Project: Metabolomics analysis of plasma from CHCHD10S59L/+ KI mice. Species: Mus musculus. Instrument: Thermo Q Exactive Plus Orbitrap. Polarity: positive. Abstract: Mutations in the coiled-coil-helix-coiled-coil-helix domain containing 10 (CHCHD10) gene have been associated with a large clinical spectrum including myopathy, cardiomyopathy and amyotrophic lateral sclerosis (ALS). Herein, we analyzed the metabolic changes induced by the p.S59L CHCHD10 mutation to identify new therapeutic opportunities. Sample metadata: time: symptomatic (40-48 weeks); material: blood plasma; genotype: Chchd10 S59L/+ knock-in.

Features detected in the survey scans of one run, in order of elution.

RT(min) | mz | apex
14.54 | 565.803 | 3.0e5
14.54 | 83.061 | 1.2e6
14.55 | 61.041 | 6.6e5
14.56 | 132.102 | 1.1e6
14.56 | 130.050 | 3.4e5
14.56 | 74.097 | 6.8e5
14.56 | 104.108 | 6.3e5
14.56 | 88.040 | 5.2e5
14.56 | 84.082 | 4.4e5
14.56 | 291.013 | 4.0e5
14.56 | 223.989 | 3.3e5
14.58 | 426.154 | 4.9e5
14.58 | 151.116 | 3.6e5
14.59 | 143.997 | 1.1e6
14.59 | 88.040 | 4.1e5
14.60 | 74.097 | 6.2e5
14.60 | 295.151 | 5.8e5
14.61 | 72.082 | 4.3e5
14.62 | 769.245 | 6.8e5
14.62 | 156.077 | 3.0e5
14.62 | 439.205 | 7.0e5
14.63 | 129.103 | 6.8e5
14.63 | 231.066 | 5.4e5
14.63 | 492.117 | 4.1e5
14.64 | 331.055 | 1.9e6
14.64 | 350.157 | 9.4e5
14.64 | 477.152 | 8.8e5
14.64 | 60.045 | 4.8e5
14.65 | 496.341 | 2.1e6
14.65 | 524.373 | 1.5e6
14.65 | 144.066 | 1.3e6
14.65 | 74.097 | 5.9e5
14.65 | 112.076 | 5.8e5
14.65 | 520.342 | 5.4e5
14.65 | 282.280 | 3.1e5
14.65 | 133.098 | 6.8e5
14.66 | 88.040 | 4.8e5
14.66 | 143.997 | 1.5e6
14.66 | 293.230 | 3.5e5
14.67 | 102.055 | 2.0e6
14.67 | 61.041 | 5.5e5
14.68 | 256.095 | 1.7e6
14.68 | 159.077 | 6.3e5
14.68 | 60.045 | 5.4e5
14.69 | 74.097 | 6.3e5
14.69 | 106.087 | 1.3e6
14.69 | 88.040 | 4.7e5
14.69 | 60.045 | 4.7e5
14.71 | 112.979 | 5.7e5
14.72 | 88.040 | 5.0e5
14.73 | 456.201 | 1.5e6
14.73 | 74.061 | 6.8e5
14.74 | 84.082 | 4.7e5
14.74 | 60.045 | 4.0e5
14.74 | 74.097 | 6.0e5
14.74 | 88.040 | 4.3e5
14.75 | 151.116 | 3.7e5
14.75 | 61.041 | 6.1e5
14.76 | 106.087 | 1.1e6
14.77 | 349.019 | 1.8e6
14.77 | 291.013 | 4.3e5
14.77 | 303.884 | 3.1e5
14.77 | 112.979 | 7.1e5
14.77 | 149.101 | 7.1e5
14.78 | 60.045 | 5.1e5
14.78 | 70.066 | 4.5e5
14.78 | 223.989 | 3.9e5
14.78 | 104.108 | 5.6e5
14.79 | 106.087 | 1.4e6
14.79 | 74.097 | 6.2e5
14.79 | 120.102 | 3.1e5
14.80 | 88.040 | 4.8e5
14.80 | 151.097 | 3.5e5
14.81 | 83.061 | 1.1e6
14.81 | 112.979 | 8.6e5
14.81 | 154.005 | 3.2e5
14.82 | 102.092 | 4.3e5
14.82 | 102.055 | 2.1e6
14.82 | 371.076 | 3.9e5
14.83 | 292.967 | 4.6e5
14.83 | 551.787 | 4.1e5
14.83 | 60.045 | 4.2e5
14.84 | 144.066 | 1.3e6
14.84 | 106.087 | 1.4e6
14.84 | 61.041 | 6.1e5
14.84 | 433.009 | 3.5e5
14.85 | 143.997 | 1.8e6
14.85 | 88.076 | 1.5e6
14.85 | 88.040 | 4.5e5
14.85 | 74.061 | 6.9e5
14.85 | 60.045 | 4.6e5
14.85 | 104.071 | 3.0e5
14.86 | 86.061 | 8.1e5
14.86 | 109.077 | 3.6e5
14.86 | 151.116 | 3.5e5
14.86 | 106.087 | 1.2e6
14.87 | 74.097 | 6.2e5
14.87 | 61.041 | 5.8e5
14.89 | 143.997 | 1.8e6
14.90 | 150.128 | 3.5e5
14.90 | 88.040 | 5.2e5
14.91 | 106.087 | 1.3e6
14.91 | 112.979 | 7.1e5
14.91 | 109.077 | 4.3e5
14.91 | 60.045 | 4.8e5
14.92 | 88.040 | 5.5e5
14.92 | 74.097 | 6.2e5
14.92 | 676.050 | 4.3e5
14.92 | 162.113 | 3.3e5
14.93 | 106.087 | 1.2e6
14.93 | 144.066 | 1.2e6
14.93 | 132.102 | 1.0e6
14.93 | 86.061 | 8.0e5
14.93 | 70.066 | 3.4e5
14.94 | 88.040 | 5.0e5
14.94 | 151.116 | 3.5e5
14.95 | 143.997 | 2.0e6
14.95 | 161.064 | 9.0e5
14.95 | 296.106 | 5.5e5
14.95 | 61.041 | 6.3e5
14.95 | 102.055 | 2.1e6
14.96 | 349.057 | 5.9e5
14.96 | 333.052 | 3.5e5
14.96 | 102.092 | 3.4e5
14.96 | 112.979 | 6.8e5
14.97 | 88.076 | 1.4e6
14.97 | 144.066 | 1.2e6
14.97 | 106.087 | 1.2e6
14.97 | 335.039 | 3.2e5
14.97 | 83.061 | 9.5e5
14.97 | 74.061 | 6.8e5
14.97 | 143.082 | 4.5e5
14.97 | 171.006 | 3.6e5
14.98 | 112.979 | 7.9e5
14.98 | 387.152 | 3.7e5
14.98 | 427.096 | 3.7e5
14.98 | 309.167 | 1.7e6
14.98 | 661.085 | 1.4e6
14.98 | 70.066 | 3.5e5
14.98 | 100.076 | 3.4e5
14.99 | 247.093 | 2.1e6
14.99 | 372.072 | 4.7e5
14.99 | 143.997 | 1.8e6
14.99 | 208.040 | 1.7e6
14.99 | 185.024 | 1.1e6
15.00 | 88.040 | 5.2e5
15.02 | 292.969 | 4.2e5
15.03 | 61.041 | 6.7e5
15.03 | 276.193 | 3.8e5
15.03 | 83.061 | 1.1e6
15.03 | 100.076 | 4.1e5
15.04 | 106.087 | 1.3e6
15.05 | 144.066 | 1.3e6
15.05 | 104.108 | 6.4e5
15.05 | 88.040 | 4.2e5
15.05 | 61.041 | 6.4e5
15.05 | 158.154 | 6.4e5
15.05 | 114.092 | 5.5e5
15.05 | 88.076 | 1.6e6
15.05 | 412.138 | 3.4e5
15.06 | 260.173 | 3.2e5
15.07 | 74.061 | 6.9e5
15.07 | 60.045 | 5.7e5
15.09 | 83.061 | 8.5e5
15.09 | 143.997 | 1.2e6
15.10 | 74.061 | 6.1e5
15.10 | 60.045 | 4.8e5
15.11 | 114.092 | 5.4e5
15.11 | 286.105 | 4.6e5
15.11 | 70.066 | 3.9e5
15.11 | 151.116 | 3.0e5
15.12 | 226.084 | 6.3e5
15.12 | 72.082 | 4.5e5
15.13 | 173.093 | 1.2e6
15.13 | 351.014 | 5.5e5
15.14 | 145.098 | 8.5e5
15.14 | 117.074 | 4.1e5
15.14 | 151.116 | 3.5e5
15.14 | 83.061 | 1.1e6
15.14 | 203.103 | 3.1e5
15.15 | 112.076 | 5.3e5
15.15 | 61.041 | 6.6e5
15.16 | 544.780 | 4.7e5
15.17 | 72.082 | 7.6e5
15.18 | 184.170 | 6.3e5
15.18 | 205.119 | 5.6e5
15.18 | 112.076 | 5.3e5
15.19 | 74.097 | 7.7e5
15.19 | 145.098 | 7.5e5
15.19 | 60.045 | 5.2e5
15.19 | 70.066 | 4.6e5
15.19 | 102.092 | 3.7e5
15.19 | 88.040 | 3.4e5
15.19 | 103.124 | 4.6e5
15.19 | 104.071 | 3.3e5
15.21 | 72.082 | 8.8e5
15.22 | 230.187 | 3.4e5
15.23 | 151.116 | 3.8e5
15.26 | 72.082 | 8.7e5
15.26 | 74.097 | 7.7e5
15.26 | 129.066 | 7.2e5
15.26 | 132.066 | 6.8e5
15.26 | 60.045 | 5.1e5
15.27 | 507.126 | 4.0e5
15.27 | 442.185 | 3.8e5
15.27 | 683.207 | 3.0e5
15.28 | 391.115 | 3.6e5
15.29 | 698.172 | 9.2e5
15.29 | 567.195 | 3.4e5
15.29 | 129.066 | 8.6e5
15.29 | 60.045 | 5.3e5
15.29 | 304.163 | 5.1e5
15.29 | 330.132 | 4.0e5
15.30 | 178.085 | 1.3e6
15.30 | 151.116 | 3.3e5
15.30 | 61.041 | 6.1e5
15.31 | 199.069 | 6.3e5
15.31 | 582.160 | 5.4e5
15.33 | 522.091 | 4.5e5
15.34 | 406.080 | 3.8e5
15.34 | 276.005 | 7.1e5
15.35 | 72.082 | 6.0e5
15.37 | 159.077 | 1.4e6
15.39 | 132.066 | 6.1e5
15.39 | 72.082 | 5.4e5
15.40 | 74.061 | 6.2e5
15.40 | 61.041 | 5.6e5
15.40 | 98.097 | 3.4e5
15.40 | 144.102 | 3.1e5
15.41 | 84.082 | 4.0e5
15.43 | 159.077 | 8.3e5
15.43 | 112.076 | 5.4e5
15.45 | 112.076 | 5.2e5
15.45 | 132.066 | 6.7e5
15.45 | 151.116 | 3.1e5
15.47 | 132.066 | 6.9e5
15.47 | 72.082 | 4.7e5
15.48 | 530.764 | 8.0e5
15.48 | 74.061 | 5.6e5
15.50 | 112.076 | 5.2e5
15.50 | 147.085 | 3.2e5
15.51 | 74.097 | 7.6e5
15.51 | 61.041 | 6.2e5
15.51 | 86.061 | 6.0e5
15.52 | 132.066 | 7.8e5
15.53 | 60.045 | 5.1e5
15.55 | 125.987 | 6.3e5
15.56 | 349.019 | 1.4e6
15.56 | 114.092 | 5.0e5
15.57 | 132.066 | 7.6e5
15.59 | 60.045 | 4.4e5
15.59 | 132.066 | 8.3e5
15.59 | 86.061 | 5.8e5
15.59 | 61.041 | 5.7e5
15.60 | 74.061 | 5.6e5
15.66 | 72.082 | 1.1e6
15.67 | 61.041 | 5.8e5
15.67 | 148.116 | 6.4e5
15.68 | 132.066 | 7.0e5
15.68 | 112.076 | 4.9e5
15.68 | 256.095 | 4.5e5
15.71 | 74.061 | 5.7e5
15.72 | 74.097 | 7.6e5
15.72 | 171.096 | 5.4e5
15.72 | 302.726 | 4.9e5
15.73 | 114.092 | 5.1e5
15.74 | 61.041 | 5.5e5
15.75 | 132.066 | 6.3e5
15.76 | 119.090 | 3.9e5
15.77 | 60.045 | 4.9e5
15.77 | 74.061 | 5.0e5
15.78 | 132.066 | 7.2e5
15.78 | 291.013 | 3.0e5
15.80 | 316.084 | 7.4e5
15.80 | 86.061 | 5.9e5
15.80 | 112.076 | 5.1e5
15.81 | 61.041 | 5.8e5
15.83 | 74.061 | 5.9e5
15.84 | 106.087 | 1.4e6
15.84 | 119.090 | 4.6e5
15.84 | 132.066 | 7.4e5
15.84 | 112.076 | 5.3e5
15.85 | 83.061 | 1.1e6
15.88 | 114.092 | 5.1e5
15.91 | 132.066 | 7.0e5
15.93 | 112.076 | 5.1e5
15.95 | 74.061 | 5.1e5
15.97 | 61.041 | 6.0e5
16.00 | 86.061 | 6.1e5
16.01 | 112.076 | 5.5e5
16.02 | 114.092 | 5.0e5
16.03 | 74.061 | 5.7e5
16.03 | 132.066 | 7.3e5
16.04 | 74.097 | 7.4e5
16.06 | 112.076 | 5.3e5
16.08 | 100.076 | 3.6e5
16.08 | 132.066 | 6.6e5
16.08 | 72.082 | 3.7e5
16.10 | 61.041 | 5.5e5
16.12 | 88.076 | 1.8e6
16.12 | 114.092 | 5.0e5
16.13 | 72.082 | 4.0e5
16.15 | 263.088 | 4.7e5
16.16 | 132.066 | 6.6e5
16.18 | 132.066 | 7.0e5
16.20 | 102.056 | 5.7e5
16.21 | 112.076 | 5.5e5
16.23 | 132.066 | 6.2e5
16.25 | 112.076 | 5.4e5
16.25 | 60.045 | 4.4e5
16.26 | 132.066 | 6.3e5
16.26 | 149.024 | 3.4e5
16.26 | 205.083 | 5.1e5
16.26 | 114.092 | 5.0e5
16.27 | 102.056 | 7.0e5
16.27 | 72.082 | 3.5e5
16.33 | 147.113 | 3.6e5
16.35 | 83.061 | 1.1e6
16.38 | 74.061 | 5.6e5
16.38 | 102.056 | 3.7e5
16.39 | 100.076 | 4.5e5
16.39 | 74.097 | 7.5e5
16.40 | 572.185 | 3.4e5
16.40 | 151.097 | 3.3e5
16.41 | 296.067 | 6.6e5
16.41 | 280.093 | 1.7e6
16.41 | 184.074 | 1.5e6
16.42 | 125.000 | 1.2e6
16.42 | 98.985 | 5.8e5
16.42 | 603.114 | 5.4e5
16.42 | 58.066 | 5.3e5
16.42 | 86.097 | 3.0e5
16.42 | 119.090 | 5.3e5
16.42 | 60.045 | 5.1e5
16.43 | 114.092 | 5.9e5
16.43 | 149.024 | 4.5e5
16.43 | 83.061 | 9.6e5
16.43 | 102.092 | 4.2e5
16.43 | 359.661 | 4.1e5
16.44 | 61.041 | 5.9e5
16.44 | 112.076 | 5.5e5
16.44 | 357.028 | 4.0e5
16.45 | 124.087 | 3.6e5
16.45 | 98.985 | 4.2e5
16.45 | 147.085 | 4.2e5
16.45 | 136.113 | 3.8e5
16.47 | 74.097 | 6.3e5
16.47 | 102.056 | 4.6e5
16.47 | 120.102 | 3.6e5
16.49 | 154.134 | 1.6e6
16.49 | 112.076 | 5.4e5
16.49 | 74.097 | 7.4e5
16.50 | 149.024 | 3.3e5
16.50 | 74.061 | 5.3e5
16.51 | 132.066 | 5.9e5
16.51 | 102.056 | 5.3e5
16.52 | 331.055 | 5.6e5
16.52 | 187.072 | 4.6e5
16.52 | 72.082 | 3.7e5
16.52 | 61.041 | 5.7e5
16.53 | 102.056 | 5.4e5
16.53 | 161.129 | 3.8e5
16.55 | 129.066 | 4.0e5
16.58 | 114.092 | 4.6e5
16.58 | 102.056 | 5.3e5
16.59 | 72.082 | 3.4e5
16.60 | 189.088 | 1.2e6
16.61 | 160.061 | 1.1e6
16.61 | 132.066 | 6.5e5
16.61 | 102.056 | 5.9e5
16.62 | 132.066 | 5.6e5
16.62 | 114.092 | 5.1e5
16.62 | 72.082 | 3.4e5
16.65 | 151.097 | 3.0e5
16.66 | 104.108 | 4.0e5
16.67 | 74.061 | 5.4e5
16.68 | 114.092 | 5.1e5
16.70 | 344.168 | 1.6e6
16.71 | 74.061 | 5.1e5
16.71 | 60.045 | 5.0e5
16.72 | 236.096 | 1.4e6
16.73 | 132.066 | 6.5e5
16.73 | 316.084 | 5.8e5
16.74 | 61.041 | 6.2e5
16.79 | 74.061 | 4.9e5
16.80 | 156.150 | 3.0e5
16.84 | 114.092 | 4.8e5
16.86 | 102.056 | 5.2e5
16.87 | 104.108 | 3.8e5
16.87 | 125.987 | 3.2e5
16.87 | 291.013 | 3.1e5
16.88 | 112.076 | 5.5e5
16.88 | 114.092 | 4.9e5
16.89 | 74.061 | 4.9e5
16.90 | 102.056 | 4.9e5
16.91 | 72.082 | 3.5e5
16.91 | 102.056 | 5.2e5
16.91 | 263.088 | 4.4e5
16.92 | 74.061 | 5.5e5
16.92 | 83.061 | 1.1e6
